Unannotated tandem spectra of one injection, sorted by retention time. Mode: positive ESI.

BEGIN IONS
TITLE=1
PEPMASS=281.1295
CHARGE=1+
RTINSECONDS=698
73.064 81
97.065 90
111.079 98
131.067 100
137.057 99
155.081 54
160.027 44
163.071 51
167.067 82
176.105 49
179.107 59
192.112 54
194.087 49
194.122 62
END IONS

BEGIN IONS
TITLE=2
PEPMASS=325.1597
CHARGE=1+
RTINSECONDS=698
84.962 25
89.061 41
111.076 30
114.953 36
147.009 30
155.067 26
179.065 39
184.134 52
189.042 55
203.082 31
233.068 100
309.156 22
322.121 22
325.162 69
END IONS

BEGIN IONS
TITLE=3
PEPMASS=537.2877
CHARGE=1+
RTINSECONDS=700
84.911 6
125.061 3
187.072 3
239.067 3
247.091 2
343.938 3
387.129 3
425.058 2
441.276 2
465.770 2
478.168 3
479.245 11
480.248 5
537.287 100
END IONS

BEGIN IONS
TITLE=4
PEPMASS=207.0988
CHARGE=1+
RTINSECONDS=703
82.980 54
85.049 28
89.056 14
133.086 55
136.086 45
138.966 100
166.046 92
168.905 71
188.906 47
199.976 4
203.085 26
END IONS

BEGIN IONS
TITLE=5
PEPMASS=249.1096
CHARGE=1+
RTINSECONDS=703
81.031 16
95.049 36
97.990 36
134.095 42
159.116 12
193.081 100
195.058 15
205.109 21
208.097 25
211.028 65
217.127 18
219.096 57
234.150 55
249.107 51
END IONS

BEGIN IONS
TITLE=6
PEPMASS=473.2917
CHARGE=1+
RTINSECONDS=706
83.049 14
89.060 100
102.090 45
125.098 12
133.085 40
134.087 12
162.072 12
178.113 11
202.106 32
347.042 11
371.227 11
373.195 53
426.284 19
473.285 95
END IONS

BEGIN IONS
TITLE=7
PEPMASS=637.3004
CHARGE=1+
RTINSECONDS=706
87.043 5
225.080 3
243.049 8
485.746 4
496.936 5
569.313 100
569.759 4
570.317 40
570.931 3
570.980 4
571.319 26
571.470 3
591.294 9
620.213 3
END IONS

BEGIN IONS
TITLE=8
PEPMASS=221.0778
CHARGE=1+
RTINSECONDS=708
85.935 6
96.996 18
99.042 57
102.944 100
102.986 7
123.040 38
123.947 45
133.908 85
137.961 50
140.976 60
160.908 31
160.987 30
172.990 49
END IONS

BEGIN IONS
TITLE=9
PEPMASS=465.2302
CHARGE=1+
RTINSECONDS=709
78.965 6
99.057 15
132.064 13
133.061 34
161.046 8
219.085 5
278.161 41
279.164 14
335.102 14
360.928 5
378.031 5
380.019 8
407.213 9
465.227 100
END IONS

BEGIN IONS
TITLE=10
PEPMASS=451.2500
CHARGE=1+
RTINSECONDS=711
74.096 5
95.048 6
118.060 13
123.114 9
204.139 6
216.117 4
228.045 9
306.053 7
323.115 5
350.155 4
389.778 5
416.013 6
436.242 5
451.249 100
END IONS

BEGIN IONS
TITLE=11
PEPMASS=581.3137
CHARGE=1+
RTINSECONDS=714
60.043 5
113.071 2
118.083 7
214.067 3
353.225 4
354.252 4
408.446 4
446.870 5
449.085 3
468.858 4
523.272 8
541.343 5
566.892 3
581.312 100
END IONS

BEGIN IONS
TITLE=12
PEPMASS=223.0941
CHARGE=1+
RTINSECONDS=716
88.952 73
97.944 45
113.061 43
115.006 49
120.083 78
122.055 65
132.997 62
133.027 42
136.067 86
137.965 100
138.969 57
149.016 25
205.071 40
207.062 33
END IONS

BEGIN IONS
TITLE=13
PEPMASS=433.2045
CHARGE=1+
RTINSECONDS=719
162.972 3
165.089 3
176.091 3
187.110 3
215.140 3
277.068 4
315.163 4
363.194 3
375.194 2
377.210 9
389.151 3
389.178 4
403.069 4
433.203 100
END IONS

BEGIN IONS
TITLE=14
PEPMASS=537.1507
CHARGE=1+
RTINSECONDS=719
184.170 8
205.117 5
216.062 8
279.112 8
314.101 6
331.105 5
358.092 12
360.086 5
373.113 9
378.115 67
379.115 19
459.172 42
460.173 13
537.150 100
END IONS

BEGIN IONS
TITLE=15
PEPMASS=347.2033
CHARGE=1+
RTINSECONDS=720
88.073 7
96.919 13
100.992 7
110.019 10
145.018 33
189.044 19
233.068 42
234.069 10
261.091 7
277.094 19
278.096 8
284.852 9
303.113 10
347.204 100
END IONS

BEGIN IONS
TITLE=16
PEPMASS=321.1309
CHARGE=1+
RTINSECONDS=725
80.945 32
95.010 17
124.048 32
127.032 20
168.150 17
207.099 41
208.134 17
258.167 15
265.103 35
277.097 21
306.142 25
306.162 22
306.221 30
321.132 100
END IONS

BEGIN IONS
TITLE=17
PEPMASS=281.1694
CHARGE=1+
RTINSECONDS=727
68.049 44
73.067 41
76.040 33
80.947 29
91.053 34
93.031 37
126.033 46
145.049 35
152.011 38
224.099 30
251.123 54
265.870 31
266.154 80
267.153 100
END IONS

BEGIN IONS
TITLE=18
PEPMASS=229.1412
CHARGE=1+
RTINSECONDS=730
81.959 50
82.981 53
91.051 67
91.079 5
105.034 70
109.102 97
109.147 6
113.102 12
138.963 57
139.074 27
146.987 100
147.020 13
174.135 9
229.140 37
END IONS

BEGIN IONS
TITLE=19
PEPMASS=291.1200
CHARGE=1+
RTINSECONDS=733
69.033 22
72.936 26
74.060 12
96.938 29
105.002 13
137.057 9
138.020 19
139.073 10
174.054 15
207.065 22
220.105 12
232.129 31
235.093 11
291.119 100
END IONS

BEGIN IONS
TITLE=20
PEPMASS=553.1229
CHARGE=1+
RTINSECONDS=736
133.085 78
145.059 12
162.034 22
177.115 17
219.120 23
238.994 26
298.196 19
347.074 11
375.069 19
433.073 79
475.147 51
476.146 49
483.706 26
553.125 100
END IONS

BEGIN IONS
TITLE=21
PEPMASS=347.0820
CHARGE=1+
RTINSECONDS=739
98.033 32
98.974 88
114.038 94
130.049 39
136.060 100
145.016 51
174.018 68
175.042 51
228.097 34
249.120 31
255.042 65
259.083 64
316.211 34
331.180 49
END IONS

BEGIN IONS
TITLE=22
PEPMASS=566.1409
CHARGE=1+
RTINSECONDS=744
96.016 5
171.064 40
216.062 48
217.061 14
271.079 6
311.998 5
377.066 10
377.106 100
378.112 34
423.093 6
457.970 5
477.706 8
479.250 5
479.718 6
END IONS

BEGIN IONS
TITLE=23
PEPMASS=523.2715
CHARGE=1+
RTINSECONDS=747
218.047 3
232.030 2
278.087 6
306.099 2
317.035 3
347.233 1
353.431 2
377.073 4
422.126 2
436.705 2
449.482 1
472.314 1
480.121 4
523.272 100
END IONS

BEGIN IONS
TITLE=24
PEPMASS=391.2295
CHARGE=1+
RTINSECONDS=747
99.042 6
101.963 4
174.060 4
219.987 4
232.029 6
233.069 12
275.151 6
281.157 4
285.001 4
317.135 6
348.154 5
362.696 5
370.175 8
391.229 100
END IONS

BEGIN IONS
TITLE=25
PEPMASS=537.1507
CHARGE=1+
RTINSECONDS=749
90.976 10
102.090 13
133.062 9
136.063 11
253.132 55
254.133 15
255.137 14
267.198 9
331.106 46
375.099 34
378.118 72
401.043 10
459.174 16
537.150 100
END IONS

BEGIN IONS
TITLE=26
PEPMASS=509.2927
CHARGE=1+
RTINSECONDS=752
152.144 1
158.965 2
233.741 1
237.105 4
321.129 1
325.154 2
363.045 1
394.812 1
401.194 1
415.192 1
419.208 1
442.973 1
464.235 1
509.292 100
END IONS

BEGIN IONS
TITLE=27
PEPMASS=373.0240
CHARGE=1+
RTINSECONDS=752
174.020 23
187.038 21
199.086 11
202.082 12
219.012 9
241.155 21
253.130 95
254.135 9
254.841 8
269.067 8
315.142 12
331.107 9
343.178 25
373.024 100
END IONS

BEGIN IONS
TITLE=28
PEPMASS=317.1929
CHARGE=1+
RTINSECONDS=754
90.976 12
124.109 7
134.066 10
144.996 7
146.058 10
161.019 6
202.109 11
214.036 8
218.096 16
248.873 5
250.142 10
274.213 6
299.007 7
317.195 100
END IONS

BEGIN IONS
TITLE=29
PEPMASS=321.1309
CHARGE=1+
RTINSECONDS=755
109.026 41
115.073 52
132.079 45
163.119 21
193.002 28
232.061 28
233.068 100
233.113 41
235.129 43
236.851 21
265.015 52
292.145 23
306.255 18
321.132 29
END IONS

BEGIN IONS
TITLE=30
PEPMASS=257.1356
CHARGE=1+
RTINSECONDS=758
96.984 3
109.137 1
113.962 9
125.067 1
144.823 3
152.921 3
155.049 2
179.843 2
181.962 1
188.084 6
195.022 13
195.100 4
235.837 1
257.134 100
END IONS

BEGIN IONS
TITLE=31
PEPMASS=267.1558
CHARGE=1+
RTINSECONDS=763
97.063 8
116.069 18
123.040 9
132.996 14
145.102 9
161.032 27
178.102 11
179.110 10
182.974 12
183.046 6
209.047 28
210.045 22
211.138 7
267.157 100
END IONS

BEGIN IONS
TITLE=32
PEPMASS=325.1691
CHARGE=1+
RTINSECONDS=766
96.997 39
123.040 42
124.073 51
133.031 60
152.999 98
165.046 44
181.079 52
191.063 54
197.077 61
202.109 32
237.111 39
251.910 66
284.161 46
288.852 100
END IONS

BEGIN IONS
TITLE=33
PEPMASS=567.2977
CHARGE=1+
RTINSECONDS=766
91.063 5
199.180 2
216.125 2
216.158 2
253.103 4
385.006 1
389.846 3
439.011 2
441.092 2
462.978 3
507.925 1
511.173 3
522.948 2
567.296 100
END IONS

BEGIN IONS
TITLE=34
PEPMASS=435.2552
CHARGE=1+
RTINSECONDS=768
84.079 2
92.062 4
96.921 2
145.049 2
159.063 4
265.087 4
286.052 2
299.141 3
335.140 4
345.149 3
375.927 2
381.704 2
402.169 5
435.256 100
END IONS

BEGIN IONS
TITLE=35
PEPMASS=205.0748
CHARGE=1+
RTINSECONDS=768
84.958 65
102.934 31
138.971 5
146.890 51
150.097 100
158.930 46
203.023 22
END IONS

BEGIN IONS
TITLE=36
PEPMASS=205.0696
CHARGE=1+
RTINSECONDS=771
84.960 63
109.101 29
116.024 18
116.036 5
123.090 100
134.058 92
135.064 64
187.236 10
198.053 12
END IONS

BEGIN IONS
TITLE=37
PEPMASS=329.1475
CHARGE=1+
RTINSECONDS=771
81.071 25
84.959 41
109.065 39
115.037 37
134.998 25
181.081 29
183.062 100
211.110 46
225.072 31
267.129 25
269.893 27
277.093 34
313.234 32
314.142 24
END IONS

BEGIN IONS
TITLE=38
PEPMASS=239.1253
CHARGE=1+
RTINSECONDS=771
60.081 63
69.032 29
81.069 93
84.958 40
86.094 46
90.978 55
112.047 100
121.024 43
137.018 39
147.077 36
153.023 32
156.889 28
182.104 89
199.102 30
END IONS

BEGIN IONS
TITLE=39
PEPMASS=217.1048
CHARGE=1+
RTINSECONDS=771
111.044 60
162.920 100
162.975 5
174.852 9
184.203 67
217.103 71
END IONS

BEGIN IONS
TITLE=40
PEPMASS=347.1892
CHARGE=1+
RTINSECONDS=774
80.947 51
103.054 32
140.922 28
147.115 39
176.068 35
184.133 100
204.832 37
212.990 66
230.813 36
249.957 24
261.144 27
266.176 88
272.950 27
329.063 36
END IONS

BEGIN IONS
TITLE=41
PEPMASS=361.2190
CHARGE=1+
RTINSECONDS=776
90.977 11
156.891 4
182.096 7
199.052 3
201.058 7
217.131 4
219.111 7
244.128 2
246.090 8
259.122 6
322.801 4
325.163 3
326.138 4
361.218 100
END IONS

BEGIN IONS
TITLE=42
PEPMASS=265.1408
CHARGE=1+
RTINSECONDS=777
84.957 7
89.060 32
120.838 11
139.032 44
146.047 6
153.020 30
157.098 75
161.094 100
185.091 31
219.096 32
221.029 38
221.897 35
249.144 53
265.140 52
END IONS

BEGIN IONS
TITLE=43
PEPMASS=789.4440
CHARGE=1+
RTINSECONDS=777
64.975 9
90.976 5
91.074 12
169.056 5
621.942 11
702.708 5
726.401 15
730.377 10
742.934 5
743.079 6
744.911 6
753.877 5
787.785 15
789.442 100
END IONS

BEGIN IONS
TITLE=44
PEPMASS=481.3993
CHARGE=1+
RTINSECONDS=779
82.072 4
84.078 3
123.114 8
140.143 36
161.117 4
295.002 3
342.265 8
343.267 5
399.745 3
424.970 5
431.998 2
448.227 4
448.725 5
481.399 100
END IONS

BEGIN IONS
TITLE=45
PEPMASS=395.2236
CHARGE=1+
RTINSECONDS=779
89.060 100
109.100 11
112.081 20
120.009 14
130.038 10
133.088 12
183.064 13
221.113 12
251.127 19
281.130 13
290.203 9
305.052 14
307.147 11
362.744 11
END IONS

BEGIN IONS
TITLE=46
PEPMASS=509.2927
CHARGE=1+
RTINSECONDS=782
82.943 3
165.088 4
261.127 3
279.081 3
315.965 3
320.046 4
325.091 5
363.119 3
397.006 3
426.908 3
443.122 7
453.980 5
491.255 6
509.292 100
END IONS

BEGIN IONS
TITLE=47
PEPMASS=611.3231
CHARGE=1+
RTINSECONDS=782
255.247 4
309.213 4
375.078 6
395.071 9
452.915 5
486.788 4
497.990 4
498.691 5
502.765 7
553.935 4
554.310 4
577.785 5
581.850 10
611.321 100
END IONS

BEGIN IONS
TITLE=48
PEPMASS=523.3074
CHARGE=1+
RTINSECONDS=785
73.064 15
103.093 4
238.067 8
286.281 5
347.019 6
356.710 4
369.013 7
400.307 10
461.826 14
463.753 9
469.212 6
492.283 4
510.169 7
523.310 100
END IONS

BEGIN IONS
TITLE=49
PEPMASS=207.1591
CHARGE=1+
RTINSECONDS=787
89.059 85
89.098 4
92.118 20
96.936 42
119.047 100
119.109 5
125.870 17
138.099 63
147.079 32
183.005 32
183.076 6
195.089 60
195.130 5
END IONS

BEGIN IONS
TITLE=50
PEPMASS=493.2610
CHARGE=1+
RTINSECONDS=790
62.981 5
80.946 11
232.988 7
247.092 6
321.895 8
333.161 5
353.071 7
413.063 7
435.259 8
452.230 7
475.217 6
477.233 6
477.945 7
493.264 100
END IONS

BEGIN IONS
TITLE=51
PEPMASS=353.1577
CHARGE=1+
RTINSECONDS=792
87.100 4
90.015 4
123.040 4
137.977 4
161.046 4
171.147 4
181.082 4
217.064 3
235.040 6
238.139 5
278.836 5
291.157 5
310.168 5
353.156 100
END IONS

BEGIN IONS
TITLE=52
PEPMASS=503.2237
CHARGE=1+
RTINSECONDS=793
77.017 70
78.014 4
79.013 4
108.988 11
199.043 4
235.079 24
236.080 4
237.072 5
237.094 4
259.167 8
447.161 100
448.164 20
449.155 12
503.219 6
END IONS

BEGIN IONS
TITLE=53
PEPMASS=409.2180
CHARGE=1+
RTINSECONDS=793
79.052 40
80.948 23
122.019 27
193.082 42
223.092 18
235.082 29
239.124 28
295.112 30
296.844 28
328.747 21
349.171 18
364.179 17
393.218 39
409.220 100
END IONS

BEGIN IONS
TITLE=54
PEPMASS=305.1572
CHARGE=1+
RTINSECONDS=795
80.051 12
80.946 23
147.038 27
173.044 24
201.956 25
202.133 26
229.901 22
245.163 22
249.152 13
258.171 12
268.810 12
287.147 25
290.140 22
305.157 100
END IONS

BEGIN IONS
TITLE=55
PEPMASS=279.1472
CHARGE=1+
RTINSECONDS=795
88.951 46
90.976 100
120.987 93
121.029 24
121.110 43
125.057 31
148.069 28
165.086 46
178.092 30
181.090 41
221.112 63
226.904 69
233.070 42
244.132 39
END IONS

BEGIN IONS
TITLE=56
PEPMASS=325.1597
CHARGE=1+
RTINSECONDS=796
83.009 44
85.064 70
115.074 26
122.034 27
126.997 36
152.069 54
169.046 31
193.082 81
228.167 34
236.096 26
247.131 32
261.141 39
284.061 44
325.159 100
END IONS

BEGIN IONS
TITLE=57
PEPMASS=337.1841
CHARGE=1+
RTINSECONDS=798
85.064 100
87.042 39
90.977 42
97.066 60
111.005 97
124.043 73
163.069 57
193.082 79
233.073 55
251.145 38
279.030 60
280.159 35
281.128 40
307.025 39
END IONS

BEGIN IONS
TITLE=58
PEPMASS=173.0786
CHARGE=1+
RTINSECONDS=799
62.061 22
74.950 50
74.976 4
92.902 30
96.962 100
97.003 5
97.966 25
103.053 17
133.076 28
156.086 5
160.095 98
END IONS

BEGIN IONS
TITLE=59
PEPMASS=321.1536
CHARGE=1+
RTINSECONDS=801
72.079 78
81.958 88
96.080 38
100.992 93
153.019 100
194.049 72
207.097 52
223.090 68
227.139 54
259.128 75
260.190 83
288.194 59
289.138 63
291.154 60
END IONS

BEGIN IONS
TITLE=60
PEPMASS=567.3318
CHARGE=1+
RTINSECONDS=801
96.922 9
176.094 4
226.950 15
245.077 7
278.093 5
295.114 9
308.104 8
350.841 10
419.878 4
434.247 11
508.131 6
542.419 6
553.293 6
567.332 100
END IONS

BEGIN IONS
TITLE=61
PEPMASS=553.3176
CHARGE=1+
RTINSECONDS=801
148.963 9
197.090 4
308.030 6
310.785 7
319.186 8
392.976 6
437.177 8
446.922 6
451.859 8
507.915 5
509.162 5
514.738 4
517.153 3
553.317 100
END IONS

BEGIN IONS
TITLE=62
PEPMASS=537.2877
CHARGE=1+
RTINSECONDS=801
90.975 26
128.106 13
253.135 13
260.041 8
298.839 12
404.107 11
414.980 10
423.013 11
425.264 7
433.216 13
445.831 16
474.774 7
479.280 10
537.290 100
END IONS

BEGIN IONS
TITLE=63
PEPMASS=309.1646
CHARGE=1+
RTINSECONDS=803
62.982 11
80.948 6
108.012 7
139.063 7
166.092 6
170.079 10
214.946 7
235.129 11
248.138 7
251.867 13
265.134 9
279.152 12
291.151 12
309.166 100
END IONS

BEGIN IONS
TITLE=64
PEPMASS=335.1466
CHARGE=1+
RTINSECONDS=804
106.025 20
122.094 11
156.908 24
175.109 34
186.910 14
194.064 17
234.145 24
237.107 11
247.128 11
277.100 14
285.188 16
289.140 17
317.183 12
335.145 100
END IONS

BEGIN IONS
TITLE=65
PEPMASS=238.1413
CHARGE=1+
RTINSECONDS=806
69.071 58
81.068 38
87.042 82
107.134 31
142.160 29
145.870 28
173.009 77
189.816 56
195.131 40
197.865 23
203.068 47
221.048 38
222.979 100
238.142 60
END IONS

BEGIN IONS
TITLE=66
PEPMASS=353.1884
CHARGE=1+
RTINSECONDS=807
80.946 100
85.063 43
91.051 45
148.905 50
158.094 44
196.072 38
206.949 50
217.081 58
235.126 75
237.110 93
253.103 59
279.772 69
295.111 43
297.163 37
END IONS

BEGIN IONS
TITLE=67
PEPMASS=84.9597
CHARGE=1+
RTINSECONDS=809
61.928 40
84.959 100
END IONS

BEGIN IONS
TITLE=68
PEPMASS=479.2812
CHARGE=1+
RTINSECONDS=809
80.948 4
170.128 5
212.936 5
220.932 6
258.858 6
260.832 3
274.904 5
310.103 4
393.798 4
437.213 4
441.807 3
449.785 10
459.221 5
479.281 100
END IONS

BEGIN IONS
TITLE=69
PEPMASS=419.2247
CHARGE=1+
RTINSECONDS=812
90.977 31
111.080 24
127.077 43
174.035 43
180.135 26
189.076 31
212.140 56
281.827 46
291.123 32
373.214 44
376.178 32
403.172 36
404.177 40
419.222 100
END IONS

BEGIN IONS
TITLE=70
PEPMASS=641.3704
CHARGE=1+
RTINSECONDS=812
90.974 51
106.949 16
218.917 20
290.934 22
425.828 16
506.032 20
525.372 19
528.715 20
551.726 20
605.052 17
611.317 17
612.323 22
625.278 22
641.372 100
END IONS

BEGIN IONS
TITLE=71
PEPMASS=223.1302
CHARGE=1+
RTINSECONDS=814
85.011 17
85.949 18
95.087 43
96.920 39
96.938 55
109.098 12
111.078 41
138.089 8
138.975 19
156.891 100
179.031 11
188.091 30
195.112 37
200.109 14
END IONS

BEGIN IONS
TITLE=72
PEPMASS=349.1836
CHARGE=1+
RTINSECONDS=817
84.959 10
119.087 11
123.039 33
129.070 28
187.861 10
221.118 18
232.115 23
234.074 10
235.096 18
265.069 35
276.150 12
285.147 21
293.128 20
349.187 100
END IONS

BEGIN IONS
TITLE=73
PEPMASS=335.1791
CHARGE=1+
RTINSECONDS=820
80.023 41
173.115 40
183.110 33
189.040 100
201.078 62
203.068 40
209.958 32
218.101 53
219.098 48
261.055 45
276.887 39
278.143 62
289.127 54
291.159 53
END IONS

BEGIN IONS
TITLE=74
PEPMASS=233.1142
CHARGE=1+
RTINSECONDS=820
70.980 64
84.959 100
99.960 76
114.964 22
122.888 60
123.078 41
123.104 8
138.963 49
161.130 13
175.039 12
180.077 62
199.124 7
204.156 10
216.101 30
END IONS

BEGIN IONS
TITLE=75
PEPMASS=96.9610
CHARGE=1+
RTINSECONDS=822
69.068 90
69.103 10
72.913 19
78.993 100
79.023 8
81.069 6
END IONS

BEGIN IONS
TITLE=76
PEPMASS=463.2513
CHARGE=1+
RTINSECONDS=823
90.930 6
171.062 32
303.100 14
323.179 6
329.730 5
363.219 11
369.238 13
384.062 9
389.122 9
389.181 25
389.858 7
417.793 14
426.120 8
463.252 100
END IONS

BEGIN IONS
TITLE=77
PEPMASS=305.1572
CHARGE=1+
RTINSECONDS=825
121.100 10
138.935 12
158.114 20
158.137 3
186.908 4
192.947 18
194.137 14
201.086 8
219.137 5
235.077 9
247.032 10
260.225 6
263.161 6
305.157 100
END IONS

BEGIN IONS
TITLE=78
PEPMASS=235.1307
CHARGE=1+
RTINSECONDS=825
77.039 64
84.960 11
118.920 15
153.054 27
153.102 43
155.037 52
157.895 20
166.127 37
172.004 100
193.012 33
194.937 60
194.977 4
205.081 11
END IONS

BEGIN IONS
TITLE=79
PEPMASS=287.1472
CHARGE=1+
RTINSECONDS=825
84.081 14
85.026 15
109.063 28
111.889 11
134.991 6
172.861 13
173.962 16
181.960 6
197.119 24
220.930 7
231.093 8
257.097 5
271.149 18
287.146 100
END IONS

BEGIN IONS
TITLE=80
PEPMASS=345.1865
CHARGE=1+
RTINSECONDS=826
80.947 71
84.959 35
91.981 87
137.094 69
163.040 42
173.885 49
202.083 41
204.070 31
238.085 100
256.051 48
271.148 94
273.167 31
279.151 36
282.881 54
END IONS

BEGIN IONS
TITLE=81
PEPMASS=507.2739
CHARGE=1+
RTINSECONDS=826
106.951 26
247.945 16
270.133 31
288.875 36
371.789 16
399.099 17
400.282 30
411.043 12
423.837 23
439.805 12
440.785 18
449.233 18
475.833 27
507.270 100
END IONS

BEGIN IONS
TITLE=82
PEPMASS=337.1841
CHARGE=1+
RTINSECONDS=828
84.959 36
89.964 41
97.064 82
109.048 50
111.078 85
121.065 38
123.040 100
137.057 57
144.002 51
144.915 42
236.092 65
283.199 38
305.137 51
305.168 43
END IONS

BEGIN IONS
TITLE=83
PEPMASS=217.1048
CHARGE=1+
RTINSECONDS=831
71.037 8
100.966 17
102.090 10
104.071 97
111.043 26
111.868 100
118.063 68
118.106 7
128.059 71
133.102 24
136.887 7
136.930 65
199.930 41
217.102 60
END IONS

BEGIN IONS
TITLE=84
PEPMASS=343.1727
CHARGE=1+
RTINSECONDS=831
82.003 9
90.056 24
113.025 7
115.038 9
133.084 9
155.070 23
171.029 8
171.060 21
196.106 20
267.192 7
273.165 8
303.003 14
311.181 13
343.171 100
END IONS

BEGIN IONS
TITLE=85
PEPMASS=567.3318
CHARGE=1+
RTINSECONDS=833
79.053 4
263.117 2
269.134 2
340.141 2
391.052 5
403.755 2
433.970 3
474.977 3
480.239 2
490.952 3
491.690 3
493.978 2
508.906 3
567.335 100
END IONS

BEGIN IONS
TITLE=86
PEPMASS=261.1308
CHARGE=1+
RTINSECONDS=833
73.020 6
155.038 11
155.066 2
155.085 1
169.102 18
169.157 1
187.107 9
187.149 1
187.173 1
199.942 6
204.929 1
205.026 3
222.128 1
261.130 100
END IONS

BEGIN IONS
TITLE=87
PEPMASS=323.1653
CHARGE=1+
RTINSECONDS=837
86.097 91
125.095 38
153.056 38
175.111 47
181.085 81
192.945 79
207.059 43
209.077 63
234.117 50
234.166 100
257.074 60
265.137 71
283.154 73
307.183 43
END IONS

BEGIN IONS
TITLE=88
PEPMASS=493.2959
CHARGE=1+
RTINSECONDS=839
73.027 8
87.043 9
129.137 5
144.976 6
179.069 6
226.949 6
258.080 5
288.923 10
321.165 7
350.161 9
419.205 7
431.724 5
445.797 5
493.299 100
END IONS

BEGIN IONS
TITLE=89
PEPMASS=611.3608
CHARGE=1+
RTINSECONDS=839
125.062 5
133.085 8
266.133 5
284.056 4
290.922 3
298.129 5
332.950 5
351.138 4
470.774 4
498.729 10
527.723 5
555.139 5
593.910 4
611.359 100
END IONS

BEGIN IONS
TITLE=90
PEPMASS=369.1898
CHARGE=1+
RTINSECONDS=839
84.082 52
89.059 87
91.052 100
130.158 61
133.083 37
145.103 41
153.125 47
197.080 40
237.109 38
257.094 59
278.152 36
279.121 58
295.184 47
369.188 43
END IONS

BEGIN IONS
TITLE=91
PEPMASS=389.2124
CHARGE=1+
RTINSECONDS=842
80.950 20
90.994 9
99.043 17
104.989 6
135.001 21
239.179 5
255.198 15
261.140 4
266.219 6
315.147 5
317.182 6
353.801 10
371.220 10
389.215 100
END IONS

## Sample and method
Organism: Homo sapiens
Mass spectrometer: 6540 Q-TOF LC/MS
Preparation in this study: Intracellular metabolites extracted with cold acetonitrile/water and methanol:ACN:water; HSS T3 C18 reversed-phase UPLC, Agilent 6540 Q-TOF, positive mode, data-dependent MS/MS.
Time: 16 h
Material: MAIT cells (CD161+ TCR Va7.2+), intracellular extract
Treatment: IL-12/IL-18 plus anti-CD3/CD28
Project: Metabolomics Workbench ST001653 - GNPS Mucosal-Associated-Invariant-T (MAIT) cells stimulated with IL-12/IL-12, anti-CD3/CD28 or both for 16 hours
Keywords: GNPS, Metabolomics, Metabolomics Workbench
